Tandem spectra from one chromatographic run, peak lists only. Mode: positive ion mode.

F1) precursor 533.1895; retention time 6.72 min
mz,intensity
105.032,78
106.035,7
149.056,5
163.072,95
164.075,12
178.997,5
197.008,8
215.018,13
240.085,5
295.080,4
301.103,34
359.073,5
362.120,100
363.123,13
381.093,15
399.103,52
400.106,14
503.127,98
504.130,31
505.131,6
521.137,35
522.140,11

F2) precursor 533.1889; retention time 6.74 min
mz,intensity
105.031,85
106.035,7
149.056,7
163.071,100
164.075,12
178.997,6
197.007,10
215.018,14
240.086,6
301.102,31
313.089,4
362.119,87
363.123,11
381.093,19
382.096,4
399.103,61
400.106,13
503.127,92
504.130,29
505.132,6
521.137,30
522.141,9

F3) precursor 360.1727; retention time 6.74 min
mz,intensity
105.032,86
106.035,6
163.072,100
164.075,10
178.997,4
197.007,7
215.018,10

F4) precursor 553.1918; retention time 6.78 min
mz,intensity
105.032,17
149.056,100
150.059,11
163.072,5
193.081,6
333.086,13
334.091,3
431.159,10
432.161,3
553.191,73

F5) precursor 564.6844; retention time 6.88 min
mz,intensity
89.060,48
102.067,24
121.063,59
124.079,28
133.084,100
144.074,23
146.091,16
147.078,23
165.089,28
177.109,48
188.100,15
247.203,57
248.205,12
291.229,29
363.173,17
407.199,30
451.228,44
495.252,26
561.389,82
561.479,52
562.395,44
562.484,52

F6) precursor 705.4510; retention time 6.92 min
mz,intensity
89.061,5
102.069,3
121.066,5
124.081,3
133.087,15
144.078,2
146.094,2
147.081,2
155.100,3
163.076,4
165.092,2
166.092,2
177.113,7
221.139,2
247.207,9
291.234,6
365.138,100
366.142,21
451.232,2
702.418,9
702.921,9
703.420,4

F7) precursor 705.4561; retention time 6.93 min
mz,intensity
89.062,16
102.070,7
121.066,11
124.083,8
133.088,34
144.079,5
146.096,5
147.082,5
155.101,5
163.078,5
165.093,7
166.093,5
177.115,16
247.209,22
291.236,15
365.142,100
366.145,20
407.210,4
451.237,5
702.424,28
702.926,21
703.427,11

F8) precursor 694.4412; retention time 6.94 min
mz,intensity
89.062,50
121.066,28
133.088,100
144.079,30
147.082,18
165.092,16
166.093,24
175.100,11
177.114,50
188.105,13
221.142,19
247.209,71
248.214,12
291.236,56
292.239,10
363.184,14
407.210,40
451.237,41
452.239,10
495.265,28
539.291,11
691.405,16

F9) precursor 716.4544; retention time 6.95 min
mz,intensity
89.062,43
121.066,20
133.088,100
144.079,33
147.082,14
155.102,11
165.093,18
166.093,23
177.115,53
188.106,15
221.141,17
247.209,76
248.212,16
291.236,59
292.239,12
363.183,14
407.211,32
451.237,40
495.262,24
691.402,11
713.419,25
713.921,14

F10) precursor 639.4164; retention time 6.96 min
mz,intensity
89.062,42
102.070,19
121.067,41
124.083,22
133.088,87
144.079,13
146.096,10
147.082,15
155.101,10
165.093,20
166.094,14
177.115,39
221.142,9
247.210,54
248.213,13
291.236,32
407.209,10
451.238,14
495.266,12
636.384,100
636.888,69
637.387,36

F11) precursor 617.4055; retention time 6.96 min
mz,intensity
89.062,37
102.070,25
121.067,45
124.083,21
133.088,78
144.079,12
147.083,17
155.101,14
165.094,25
166.093,11
177.115,41
247.210,58
291.237,30
407.212,12
451.239,14
477.998,12
540.016,38
558.026,11
614.370,100
614.873,70
615.373,32
615.873,10

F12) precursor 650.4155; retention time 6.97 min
mz,intensity
89.062,54
121.067,45
124.082,15
133.088,100
144.080,39
147.083,22
149.099,16
165.093,20
166.093,28
177.115,52
184.077,14
188.106,14
221.141,17
247.210,80
248.213,21
291.237,71
363.184,19
407.211,43
451.238,55
452.241,13
495.264,38
647.377,16

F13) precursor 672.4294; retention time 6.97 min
mz,intensity
89.062,54
121.067,25
133.088,100
144.079,31
147.083,24
149.098,15
165.093,14
166.093,30
177.114,47
188.107,12
221.142,18
247.210,75
248.213,12
291.237,57
363.184,19
407.213,40
451.238,45
452.240,14
495.267,37
539.294,11
647.376,14
669.400,24

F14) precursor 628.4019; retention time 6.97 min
mz,intensity
89.062,49
121.067,28
133.088,100
144.080,32
147.082,21
149.098,15
165.093,20
166.093,19
177.115,45
221.143,14
247.210,74
248.212,11
291.237,49
292.239,11
363.186,15
407.211,43
451.238,46
452.242,12
495.264,35
539.293,13
625.044,12
625.371,16

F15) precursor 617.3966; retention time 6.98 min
mz,intensity
89.062,32
102.069,16
121.067,36
124.083,16
133.088,73
144.079,17
147.082,13
165.093,14
166.093,10
177.115,29
247.209,46
291.236,30
407.210,14
451.237,17
476.001,10
477.997,15
495.264,11
540.015,42
558.024,14
614.369,100
614.872,61
615.373,27

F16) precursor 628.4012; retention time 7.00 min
mz,intensity
89.062,49
121.067,39
133.088,100
144.079,44
147.082,23
149.098,15
165.093,15
166.094,19
177.114,52
188.107,15
221.141,15
247.209,83
248.211,19
291.236,47
363.183,21
407.211,40
451.236,49
452.240,14
495.264,35
539.290,12
603.348,14
625.375,29

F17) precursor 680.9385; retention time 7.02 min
mz,intensity
89.062,41
102.070,17
121.066,32
124.082,15
133.088,100
144.079,22
146.095,11
147.081,15
149.097,16
155.101,12
165.093,18
166.093,25
177.115,49
188.106,10
221.142,15
247.209,65
291.236,49
337.109,18
365.142,38
407.210,19
451.237,27
495.266,16

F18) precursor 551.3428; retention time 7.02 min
mz,intensity
80.057,1
89.062,5
102.069,2
121.066,7
124.082,2
133.087,11
144.078,1
147.082,2
165.093,3
166.093,1
177.115,4
247.208,5
248.214,1
291.238,3
407.207,3
451.234,3
495.265,2
548.328,15
548.827,10
549.327,9
549.658,4
551.337,100

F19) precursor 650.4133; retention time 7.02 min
mz,intensity
89.062,51
121.066,39
133.087,97
144.079,39
147.081,22
149.098,18
165.093,15
166.091,24
177.115,51
188.104,19
247.209,82
248.212,18
291.235,58
337.109,100
363.185,20
407.209,45
451.237,48
452.238,16
495.263,38
625.359,16
647.381,23
647.880,16

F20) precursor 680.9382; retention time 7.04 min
mz,intensity
89.061,47
102.070,15
121.066,41
124.081,13
133.087,100
144.079,35
146.096,12
147.081,23
165.092,21
166.092,25
177.115,56
188.105,16
221.140,14
247.209,79
248.213,16
291.235,49
337.108,26
365.141,57
366.142,12
407.208,22
451.234,25
495.263,15

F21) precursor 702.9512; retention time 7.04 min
mz,intensity
89.062,40
102.068,12
121.066,27
124.081,15
133.088,100
144.079,32
147.082,16
149.096,14
165.092,21
166.093,28
177.114,48
188.105,11
210.120,12
221.141,17
247.208,64
248.212,13
291.235,51
363.183,11
365.138,18
407.206,24
451.235,23
495.264,21

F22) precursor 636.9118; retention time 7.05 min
mz,intensity
89.061,44
102.069,13
121.066,33
124.082,18
133.087,100
144.079,18
147.083,19
165.094,19
166.093,16
177.115,46
184.075,12
188.106,11
210.122,12
247.208,55
248.213,12
291.236,45
337.109,20
338.110,11
407.209,18
451.238,25
495.262,18
633.426,15

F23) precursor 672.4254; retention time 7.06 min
mz,intensity
89.062,49
121.066,32
133.087,100
135.082,13
144.079,27
147.083,18
165.093,16
166.094,16
177.114,55
221.141,14
247.209,60
291.235,47
379.155,23
407.212,33
451.236,42
495.263,31
647.374,23
647.875,19
668.904,22
669.392,36
669.893,21
670.391,14

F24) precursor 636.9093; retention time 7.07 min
mz,intensity
89.062,42
102.070,18
121.066,38
124.082,15
133.087,100
144.078,30
147.082,20
165.092,26
166.092,27
177.114,58
188.103,15
221.140,14
247.209,81
248.212,13
291.234,58
337.108,57
338.111,23
407.208,28
451.236,30
495.261,23
633.426,26
634.423,13

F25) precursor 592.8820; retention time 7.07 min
mz,intensity
85.104,11
89.061,43
102.069,16
121.066,55
124.081,17
133.087,100
144.079,32
147.081,23
149.096,15
165.092,25
166.091,19
177.113,38
221.140,13
247.208,81
248.209,12
291.233,46
292.237,12
407.206,21
451.234,26
495.259,13
589.398,19
590.403,16

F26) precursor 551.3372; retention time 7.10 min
mz,intensity
89.061,4
102.068,1
121.066,5
124.081,1
133.087,7
144.078,2
147.081,2
165.090,2
166.091,1
177.112,3
247.207,3
291.233,2
363.175,1
407.205,2
451.229,2
465.247,1
495.259,2
548.323,10
548.825,8
549.328,4
549.827,1
551.341,100

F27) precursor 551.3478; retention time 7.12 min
mz,intensity
89.062,1
102.068,1
121.065,2
124.083,1
133.086,2
135.082,1
144.076,1
147.081,1
165.090,1
166.091,1
177.110,2
221.137,1
247.206,1
261.223,1
291.231,1
407.202,1
451.233,1
495.256,1
548.323,4
548.826,2
549.326,2
551.353,100

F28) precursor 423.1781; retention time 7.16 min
mz,intensity
89.060,5
105.033,2
133.087,2
163.053,2
163.079,2
180.989,3
207.055,3
301.140,32
302.115,3
302.144,4
324.325,2
335.188,3
341.269,6
353.201,6
354.207,3
371.212,7
372.218,2
420.281,43
421.224,3
421.287,13
423.177,100

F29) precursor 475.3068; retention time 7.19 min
mz,intensity
89.060,6
133.086,10
177.112,2
251.079,3
405.164,2
450.284,2
472.296,29
472.800,17
473.345,100
473.802,3
475.306,98

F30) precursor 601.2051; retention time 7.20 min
mz,intensity
89.061,2
121.066,1
133.085,4
144.077,1
149.059,1
163.072,1
177.113,2
233.078,19
234.081,2
261.109,2
261.219,1
305.248,1
365.137,2
381.095,27
382.098,5
407.203,1
409.128,1
479.168,14
480.172,3
495.258,1
599.354,3
601.204,100

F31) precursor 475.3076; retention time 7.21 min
mz,intensity
89.061,3
133.084,6
251.082,2
277.094,2
472.297,23
472.800,18
473.228,2
473.346,100
473.798,2
475.307,86

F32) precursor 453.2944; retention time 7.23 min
mz,intensity
80.055,3
89.059,8
133.087,9
144.070,2
161.063,3
177.112,4
190.952,2
207.052,4
251.056,5
251.080,9
275.107,2
277.097,5
289.167,2
321.120,3
333.182,3
428.270,7
428.776,2
450.285,46
450.787,35
451.272,8
451.794,3
453.293,100

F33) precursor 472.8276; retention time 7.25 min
mz,intensity
89.060,56
133.085,100
142.086,23
144.075,24
154.089,20
155.094,23
167.072,19
177.113,36
207.055,22
221.046,39
251.079,35
261.111,16
277.095,39
289.159,22
375.197,19
377.221,16
450.277,21
470.285,15
470.791,17
471.288,32
471.323,30

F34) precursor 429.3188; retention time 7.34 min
mz,intensity
89.060,2
133.089,1
207.051,1
233.066,1
251.078,1
274.174,1
277.095,1
406.256,2
406.758,1
429.319,100

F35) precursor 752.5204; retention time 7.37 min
mz,intensity
751.518,100
752.521,37

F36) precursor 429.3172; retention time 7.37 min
mz,intensity
89.061,2
133.084,2
161.064,1
163.030,1
183.078,1
207.052,1
233.068,2
240.107,1
249.114,1
251.055,1
251.080,1
252.168,1
259.080,1
274.179,1
277.096,2
303.108,1
321.120,1
365.152,1
406.257,3
406.762,1
409.168,1
429.318,100

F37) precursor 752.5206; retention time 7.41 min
mz,intensity
751.517,100
752.521,36

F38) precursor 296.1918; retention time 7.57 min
mz,intensity
135.117,6
139.052,14
145.017,15
148.055,8
161.011,6
161.066,27
163.027,24
181.039,11
183.079,28
189.041,13
205.089,29
207.053,44
225.063,6
233.070,28
234.071,6
251.081,42
259.085,6
274.177,18
275.186,8
277.094,28
296.192,100

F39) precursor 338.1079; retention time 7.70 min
mz,intensity
227.106,22
249.113,22
277.092,24
338.112,100

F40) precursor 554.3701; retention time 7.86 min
mz,intensity
89.061,1
133.086,2
177.113,1
551.359,3
551.861,3
552.333,1
554.370,100

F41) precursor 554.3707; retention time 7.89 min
mz,intensity
117.093,1
133.087,2
203.110,1
327.205,1
551.360,4
551.868,2
552.360,2
554.370,100

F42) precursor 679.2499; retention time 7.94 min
mz,intensity
337.104,44
338.106,10
365.135,100
366.139,24
367.141,4
677.479,38

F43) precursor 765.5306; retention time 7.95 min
mz,intensity
133.089,1
177.114,1
283.257,1
307.258,1
337.105,4
338.105,1
449.302,14
450.305,5
451.265,13
452.272,3
763.392,1
763.475,1
763.528,1
765.532,100

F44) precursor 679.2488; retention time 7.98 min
mz,intensity
337.104,17
338.108,4
365.135,34
366.140,8
677.480,100

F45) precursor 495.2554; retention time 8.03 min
mz,intensity
101.060,6
133.085,7
205.025,4
251.027,4
383.135,10
413.318,5
439.152,6
439.192,37
440.194,9
493.327,100
495.255,100

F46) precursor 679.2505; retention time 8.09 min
mz,intensity
133.086,3
337.103,47
338.108,7
365.135,100
366.138,23
367.139,2
676.080,31
676.418,40
676.750,30
677.084,10
677.478,50

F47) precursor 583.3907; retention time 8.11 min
mz,intensity
89.063,1
117.092,2
133.086,2
153.089,1
177.112,1
267.161,1
337.102,1
389.253,2
395.865,1
447.293,1
483.367,2
484.368,2
501.372,1
558.017,2
567.437,1
580.372,2
580.889,3
581.297,3
581.343,1
581.382,1
583.390,100

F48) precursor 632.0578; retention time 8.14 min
mz,intensity
89.058,4
124.080,3
133.087,10
144.076,7
155.099,2
166.088,6
175.096,3
177.111,7
188.102,5
210.117,4
232.132,3
297.023,2
315.035,3
333.187,4
337.107,3
377.221,3
421.244,4
629.397,2
629.452,7
630.042,7
630.393,7
632.054,100

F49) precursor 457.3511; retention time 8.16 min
mz,intensity
119.087,2
121.103,2
149.058,3
173.134,1
175.150,2
259.209,1
341.280,1
421.345,6
422.346,1
437.341,4
439.351,3
441.334,1
455.351,11
457.350,100

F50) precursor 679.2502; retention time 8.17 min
mz,intensity
337.104,41
338.105,10
365.135,100
366.137,21
367.140,4
676.084,5
676.417,8
676.751,5
677.425,5
677.478,6

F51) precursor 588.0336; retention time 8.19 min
mz,intensity
89.061,6
133.085,12
144.077,9
166.088,9
177.113,10
317.168,4
333.184,4
377.214,4
558.013,13
584.401,4
584.896,14
585.400,9
586.043,9
586.360,13
586.433,4
588.029,100

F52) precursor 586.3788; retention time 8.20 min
mz,intensity
89.061,3
133.085,5
144.080,3
177.113,3
188.100,3
558.017,3
582.888,4
583.284,3
583.391,100
583.829,3
583.893,69
584.391,29

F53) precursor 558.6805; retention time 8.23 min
mz,intensity
87.043,14
89.061,9
97.067,8
115.075,10
117.091,14
133.085,14
161.046,6
166.092,8
175.130,6
177.114,15
309.278,15
333.191,6
377.209,8
555.381,14
556.671,17
557.009,12
558.677,100

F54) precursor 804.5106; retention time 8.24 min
mz,intensity
83.088,1
89.061,4
117.091,1
131.073,1
133.086,5
144.072,4
166.088,3
177.110,3
188.104,2
283.261,5
320.179,1
333.184,2
377.217,2
395.022,2
421.242,2
801.523,3
802.027,4
802.528,2
804.511,100

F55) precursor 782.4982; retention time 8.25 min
mz,intensity
89.062,2
133.085,5
144.076,5
146.094,1
166.088,1
177.113,4
179.096,1
188.102,2
215.129,1
221.136,2
283.261,1
313.312,1
333.179,1
421.236,1
467.259,2
779.416,2
779.548,5
779.990,1
780.434,2
780.530,5
780.937,1
782.497,100

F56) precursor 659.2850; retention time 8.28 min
mz,intensity
393.082,2
581.255,2
637.312,2
656.441,2
657.456,21
659.286,100

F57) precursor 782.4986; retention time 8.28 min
mz,intensity
133.087,4
144.076,5
166.092,5
177.113,5
188.102,3
210.114,2
221.129,1
333.198,1
337.108,2
377.217,2
779.410,4
779.546,50
780.018,3
780.428,4
780.550,24
780.947,2
782.499,100

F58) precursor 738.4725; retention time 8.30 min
mz,intensity
89.060,3
133.084,5
144.078,3
166.087,2
177.112,3
188.101,1
221.139,2
333.193,1
334.170,1
337.103,1
365.136,1
377.217,2
399.280,1
421.247,1
735.391,4
735.521,35
735.965,1
736.011,1
736.394,2
736.521,18
736.901,1
738.471,100

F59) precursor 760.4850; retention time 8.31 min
mz,intensity
89.061,4
133.084,8
166.091,2
177.111,6
283.263,2
437.247,2
445.228,10
757.458,2
757.495,4
758.009,2
758.438,3
758.499,5
758.923,2
760.484,100

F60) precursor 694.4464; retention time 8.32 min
mz,intensity
89.059,1
102.065,1
124.081,1
133.085,4
144.076,1
166.089,1
177.112,2
188.102,2
210.115,1
289.163,1
333.188,1
337.102,1
377.206,1
421.241,1
691.365,3
691.494,36
691.941,2
692.369,1
692.498,18
694.445,100

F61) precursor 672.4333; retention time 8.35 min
mz,intensity
83.088,1
89.059,2
124.082,1
133.086,3
144.076,2
155.096,1
166.090,2
177.112,2
188.103,1
283.176,1
283.264,1
284.264,1
289.159,1
333.192,1
377.211,1
421.245,1
463.251,1
471.337,1
589.439,1
669.432,1
670.434,1
672.432,100

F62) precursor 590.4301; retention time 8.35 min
mz,intensity
59.053,4
87.045,11
99.079,5
108.086,11
117.092,21
157.121,6
166.126,5
175.131,17
180.988,9
209.056,15
227.094,5
233.174,8
245.102,5
265.118,5
323.142,5
379.172,5
379.209,8
397.222,15
533.243,6
587.329,4
587.409,100
588.416,37

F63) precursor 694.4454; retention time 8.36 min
mz,intensity
89.048,1
133.088,2
134.092,2
144.074,2
177.112,2
188.103,1
221.139,2
377.215,2
581.234,1
637.300,3
691.321,2
691.367,7
691.495,40
692.361,3
692.496,18
694.444,100

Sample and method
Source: Homo sapiens
Instrument: maXis
Preparation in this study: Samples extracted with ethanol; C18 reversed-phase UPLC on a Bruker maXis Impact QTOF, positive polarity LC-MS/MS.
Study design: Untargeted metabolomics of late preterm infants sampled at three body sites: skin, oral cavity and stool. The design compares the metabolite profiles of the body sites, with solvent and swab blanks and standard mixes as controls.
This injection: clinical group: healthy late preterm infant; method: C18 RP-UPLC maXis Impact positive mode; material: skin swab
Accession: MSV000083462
